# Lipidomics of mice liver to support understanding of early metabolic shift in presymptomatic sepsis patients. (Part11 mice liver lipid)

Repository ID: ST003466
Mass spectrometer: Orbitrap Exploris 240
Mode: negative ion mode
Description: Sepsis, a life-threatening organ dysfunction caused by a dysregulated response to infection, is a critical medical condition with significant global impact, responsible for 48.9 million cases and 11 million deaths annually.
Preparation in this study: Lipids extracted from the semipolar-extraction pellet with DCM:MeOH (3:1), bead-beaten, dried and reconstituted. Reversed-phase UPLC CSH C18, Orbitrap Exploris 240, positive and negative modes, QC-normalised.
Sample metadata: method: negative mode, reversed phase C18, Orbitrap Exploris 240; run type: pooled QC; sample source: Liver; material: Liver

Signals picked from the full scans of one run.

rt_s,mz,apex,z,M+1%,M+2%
1263,916.799,1.3e5,-,-,-
1263,764.847,1.3e5,-,-,-
1263,708.829,1.3e5,-,-,-
1263,1074.763,1.2e5,-,-,-
1263,980.778,1.0e5,-,-,-
1263,834.837,1.0e5,-,-,-
1263,396.891,9.7e4,-,-,-
1263,1184.738,9.6e4,-,-,-
1263,832.834,9.6e4,-,-,-
1263,1164.743,9.1e4,-,-,-
1263,600.854,7.6e4,-,-,-
1263,552.858,7.5e4,-,-,-
1263,446.906,4.2e5,-,-,-
1263,322.904,3.0e5,-,-,-
1263,666.842,1.9e5,-,-,-
1263,814.788,1.5e5,-,-,-
1263,1018.750,1.5e5,-,-,-
1263,996.759,1.4e5,-,-,-
1263,950.764,1.4e5,-,-,-
1263,530.867,1.2e5,-,-,-
1263,1042.753,9.6e4,-,-,-
1263,818.791,9.6e4,-,-,-
1263,1132.731,8.6e4,-,-,-
1264,662.837,2.7e5,-,-,-
1264,526.868,2.3e5,-,-,-
1264,458.880,2.0e5,-,-,-
1264,640.841,1.4e5,-,-,-
1264,610.828,1.2e5,-,-,-
1264,848.812,1.1e5,-,-,-
1264,678.815,1.1e5,-,-,-
1264,746.801,1.1e5,-,-,-
1264,696.860,1.0e5,-,-,-
1264,780.824,9.5e4,-,-,-
1264,930.769,8.5e4,-,-,-
1264,1081.732,8.5e4,-,-,-
1264,542.841,8.4e4,-,-,-
1264,796.800,7.3e4,-,-,-
1264,254.917,3.3e5,-,-,-
1264,792.794,1.5e5,-,-,-
1264,628.873,1.4e5,-,-,-
1264,572.855,1.4e5,-,-,-
1264,860.786,1.3e5,-,-,-
1264,724.810,1.3e5,-,-,-
1264,1064.746,1.3e5,-,-,-
1264,712.837,1.2e5,-,-,-
1264,560.886,1.1e5,-,-,-
1264,1012.733,1.0e5,1,49,-
1264,504.870,9.8e4,-,-,-
1264,944.748,9.6e4,-,-,-
1264,750.805,7.6e4,-,-,-
1264,770.801,7.6e4,-,-,-
1265,390.892,2.1e5,-,-,-
1265,588.837,1.3e5,-,-,-
1265,420.841,9.8e4,-,-,-
1265,922.757,7.8e4,-,-,-
1265,668.794,7.4e4,-,-,-
1266,656.825,1.6e5,-,-,-
1266,808.775,8.4e4,-,-,-
1266,990.744,7.4e4,-,-,-
1266,730.767,7.3e4,-,-,-
1268,260.873,9.8e4,-,-,-
1268,200.859,8.4e4,-,-,-
1268,786.780,8.0e4,-,-,-
1268,520.850,1.1e5,-,-,-
1270,644.850,1.3e5,-,-,-
1271,576.863,1.5e5,-,-,-
1271,384.875,1.3e5,-,-,-
1271,452.862,1.2e5,-,-,-
1272,492.898,1.1e5,1,23,-
1273,424.911,1.4e5,-,-,-
1273,650.807,7.7e4,-,-,-
1274,272.959,1.8e5,-,-,-
1274,582.821,1.1e5,-,-,-
1277,622.857,9.1e4,-,-,-
1283,225.897,2.8e5,-,-,-
1283,239.949,2.5e5,-,-,-
1283,231.918,1.1e5,-,-,-
1283,227.894,9.6e4,-,-,-
1283,241.946,9.4e4,-,-,-
1283,352.854,8.3e4,-,-,-
1283,252.927,7.7e4,-,-,-
